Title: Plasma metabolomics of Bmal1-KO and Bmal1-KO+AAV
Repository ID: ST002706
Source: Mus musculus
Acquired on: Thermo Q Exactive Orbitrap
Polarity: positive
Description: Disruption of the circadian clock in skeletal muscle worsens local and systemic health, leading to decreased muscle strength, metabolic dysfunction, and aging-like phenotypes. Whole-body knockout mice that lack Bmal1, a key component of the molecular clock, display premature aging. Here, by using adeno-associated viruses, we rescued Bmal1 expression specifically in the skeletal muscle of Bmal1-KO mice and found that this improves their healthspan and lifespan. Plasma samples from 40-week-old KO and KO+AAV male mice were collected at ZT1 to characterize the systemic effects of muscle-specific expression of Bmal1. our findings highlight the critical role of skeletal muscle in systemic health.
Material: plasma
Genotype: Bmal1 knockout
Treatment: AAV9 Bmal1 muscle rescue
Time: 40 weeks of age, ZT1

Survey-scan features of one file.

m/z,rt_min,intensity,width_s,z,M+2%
129.066,0.92,2.5e6,3,1,-
261.045,0.93,3.6e6,2,1,-
170.032,0.93,2.4e6,2,-,-
277.018,0.93,2.2e6,2,1,8
477.119,0.94,2.1e6,2,1,-
239.063,0.94,4.3e7,2,1,1
255.037,0.94,1.7e7,2,1,7
219.097,0.94,6.2e6,3,1,-
154.058,0.94,3.2e6,2,-,-
471.111,0.94,1.5e6,2,1,8
455.137,0.95,1.1e7,2,1,4
137.071,0.95,1.5e6,2,-,-
263.145,0.95,9.0e6,2,1,-
249.155,0.95,4.3e6,3,1,-
162.076,0.95,4.4e6,2,1,-
132.076,0.96,5.2e8,2,1,-
217.081,0.96,3.4e8,3,1,1
135.095,0.96,2.3e7,2,1,-
433.155,0.96,1.1e7,2,1,4
133.073,0.96,5.3e6,2,-,-
90.055,0.96,3.5e6,3,1,-
159.076,0.96,1.6e6,5,1,-
207.145,0.96,4.4e6,2,1,-
171.076,0.96,2.2e6,2,-,-
199.071,0.96,2.1e6,3,1,-
276.118,0.96,1.3e6,2,-,-
189.086,0.96,2.6e7,4,1,-
151.144,0.96,4.0e6,2,1,-
193.154,0.96,2.4e6,3,1,-
191.102,0.96,1.7e6,3,-,-
143.081,0.96,1.6e6,3,-,-
76.076,0.97,5.5e6,2,1,-
228.097,0.97,1.4e6,2,-,-
286.103,0.97,1.5e6,3,1,-
227.124,0.98,3.9e6,1,1,-
317.054,0.98,1.6e6,4,1,-
315.078,0.98,5.6e7,7,1,2
114.066,0.98,4.8e7,2,1,-
102.055,0.98,1.4e6,7,-,-
138.055,0.99,1.7e7,2,1,-
130.086,0.99,1.3e6,3,-,-
247.092,1.00,2.7e6,5,1,-
293.097,1.00,4.7e8,6,1,2
235.092,1.00,2.1e7,7,1,2
160.060,1.00,7.8e6,6,1,8
162.112,1.01,2.1e8,3,1,1
173.092,1.01,7.0e6,3,1,-
331.053,1.01,1.4e7,6,1,7
219.026,1.01,3.4e6,1,-,-
337.060,1.01,3.0e6,1,-,-
143.031,1.01,1.7e6,3,-,-
353.033,1.01,1.6e6,1,-,-
157.060,1.03,3.2e6,2,1,-
249.107,1.04,4.8e6,3,1,2
177.086,1.05,4.8e6,12,-,-
175.107,1.06,3.0e7,3,1,1
187.071,1.06,1.6e6,10,-,-
132.102,1.06,1.5e6,2,1,-
203.150,1.08,8.3e6,2,1,-
144.102,1.10,3.8e7,3,1,-
287.196,1.10,2.6e6,2,1,2
187.107,1.10,1.5e6,2,1,-
217.068,1.10,1.4e6,2,1,-
157.010,1.12,4.5e6,3,1,1
418.155,1.13,2.2e6,4,1,3
184.021,1.14,2.5e6,3,1,-
162.039,1.14,1.8e6,3,1,-
215.065,1.14,1.2e6,3,1,-
134.044,1.14,2.5e6,3,-,-
141.065,1.15,2.1e6,2,1,-
198.087,1.15,3.0e6,2,1,-
174.087,1.16,1.9e6,2,1,-
242.113,1.16,5.5e6,2,1,-
118.086,1.18,5.8e8,3,1,-
72.081,1.18,6.3e7,3,1,-
140.068,1.18,4.8e6,3,1,-
186.105,1.18,1.6e6,2,-,-
230.095,1.18,5.0e7,3,1,4
459.183,1.18,2.1e6,2,1,8
268.051,1.18,2.0e6,4,1,-
119.083,1.18,1.9e6,3,-,-
252.077,1.19,2.4e6,3,1,-
189.123,1.22,3.2e6,2,1,-
171.076,1.24,2.5e6,2,1,2
176.102,1.26,2.5e6,3,1,-
157.024,1.26,1.2e6,3,-,-
205.118,1.27,1.7e7,2,1,1
148.096,1.27,1.3e7,3,1,-
140.031,1.27,2.5e6,3,1,-
76.040,1.27,1.3e6,3,-,-
118.050,1.28,2.7e6,3,1,-
155.028,1.28,2.0e6,6,2,-
91.039,1.28,1.7e6,3,1,-
113.021,1.28,1.4e6,4,-,-
119.018,1.29,3.5e6,6,-,-
205.028,1.29,2.5e6,6,-,-
128.023,1.30,2.2e6,6,-,-
233.981,1.31,1.4e6,6,-,-
133.060,1.32,8.1e6,3,-,-
155.042,1.32,3.5e6,3,1,-
130.086,1.32,1.3e8,5,1,-
115.050,1.32,6.2e6,3,1,-
84.081,1.32,1.6e6,5,1,-
152.068,1.33,2.4e6,2,1,-
230.149,1.34,1.6e6,2,1,-
219.097,1.34,1.5e6,3,1,-
280.138,1.34,4.0e6,3,1,2
132.102,1.37,1.3e6,2,1,-
124.039,1.37,1.1e6,3,1,-
141.065,1.39,4.0e6,3,1,2
189.123,1.40,4.1e6,3,1,-
146.117,1.41,2.3e7,3,1,-
148.042,1.41,5.5e6,5,1,5
115.050,1.43,5.8e6,3,-,-
133.059,1.43,4.6e6,3,-,-
265.111,1.43,6.8e6,5,-,-
122.071,1.43,1.4e6,5,1,-
259.092,1.44,3.3e6,3,1,1
173.055,1.47,7.6e6,3,1,1
367.085,1.48,1.4e6,2,1,-
195.037,1.49,5.1e6,4,1,-
322.105,1.49,3.0e6,2,1,4
211.011,1.49,1.3e6,3,1,8
113.035,1.50,1.6e7,3,1,-
150.058,1.50,2.0e8,3,1,5
133.032,1.50,3.5e7,3,1,4
104.053,1.50,1.3e7,3,1,5
172.040,1.50,3.3e6,3,1,6
102.055,1.50,1.3e6,3,-,-
269.073,1.51,1.8e6,2,1,-
177.086,1.54,2.0e6,4,1,-
197.053,1.56,2.3e6,5,-,-
175.071,1.56,2.4e6,4,1,-
147.076,1.57,1.2e6,4,1,-
245.076,1.58,4.9e6,3,1,1
267.058,1.58,1.9e6,3,1,1
209.055,1.58,1.2e6,3,1,-
229.118,1.58,3.5e6,3,1,1
129.052,1.62,1.2e6,3,1,-
146.092,1.71,8.4e6,3,1,-
141.958,1.72,1.8e6,55,-,-
141.066,1.72,1.3e6,3,1,-
123.055,1.73,1.5e7,3,1,-
112.051,1.73,1.0e7,3,1,16
244.092,1.73,1.0e7,3,1,1
487.177,1.73,1.2e6,2,1,4
189.123,1.77,1.3e6,4,1,-
118.050,1.82,2.6e6,3,1,1
146.117,1.86,1.6e6,4,1,-
87.044,1.87,2.7e6,4,1,-
150.058,1.88,1.4e6,5,1,4
140.068,1.91,1.6e6,11,1,-
152.031,1.94,2.5e6,3,1,-
231.083,1.94,2.4e6,3,1,2
130.050,1.95,2.5e7,3,1,1
169.035,1.97,1.5e8,4,1,1
185.030,1.97,5.0e6,4,-,-
337.063,1.97,3.9e6,3,1,2
170.032,1.97,1.7e6,4,-,-
142.024,1.97,1.5e6,4,1,-
191.017,1.97,2.3e6,3,-,-
118.050,1.99,2.3e6,3,1,-
140.031,1.99,1.5e6,4,1,-
150.054,2.01,1.7e6,3,1,-
168.065,2.01,3.8e6,4,-,-
215.015,2.03,1.3e6,4,1,2
129.018,2.04,1.3e6,4,1,-
139.050,2.09,1.8e6,3,1,-
158.961,2.11,1.3e6,47,-,-
231.060,2.21,1.4e6,5,1,-
262.012,2.26,1.5e6,4,-,-
233.059,2.26,1.3e6,4,-,-
87.044,2.27,2.8e7,4,1,1
127.036,2.27,1.5e7,4,1,1
133.033,2.27,4.1e6,3,-,-
105.055,2.27,3.3e6,3,1,-
176.051,2.27,3.1e6,3,2,-
149.018,2.27,2.4e6,4,1,-
154.083,2.32,8.7e6,4,1,-
133.099,2.32,1.7e6,4,-,-
86.097,2.33,7.5e7,4,1,-
250.079,2.33,2.2e6,5,-,-
132.102,2.33,4.6e8,4,1,-
112.051,2.33,2.9e6,5,-,-
154.047,2.39,1.6e6,4,1,-
141.015,2.44,6.8e6,4,1,-
101.023,2.44,3.4e7,4,1,1
119.034,2.44,1.8e6,4,1,-
127.036,2.49,3.3e6,4,1,1
187.071,2.57,1.6e7,4,1,1
209.053,2.57,4.0e6,4,1,1
169.060,2.57,1.4e6,4,-,-
142.164,2.60,4.6e7,3,1,1
141.158,2.60,5.4e6,3,-,-
96.159,2.60,4.2e6,3,1,-
160.133,2.61,1.4e6,6,-,-
133.099,2.62,2.6e6,5,-,-
132.102,2.63,6.3e8,5,1,-
86.097,2.63,9.0e7,5,1,-
91.113,2.63,2.9e6,5,-,-
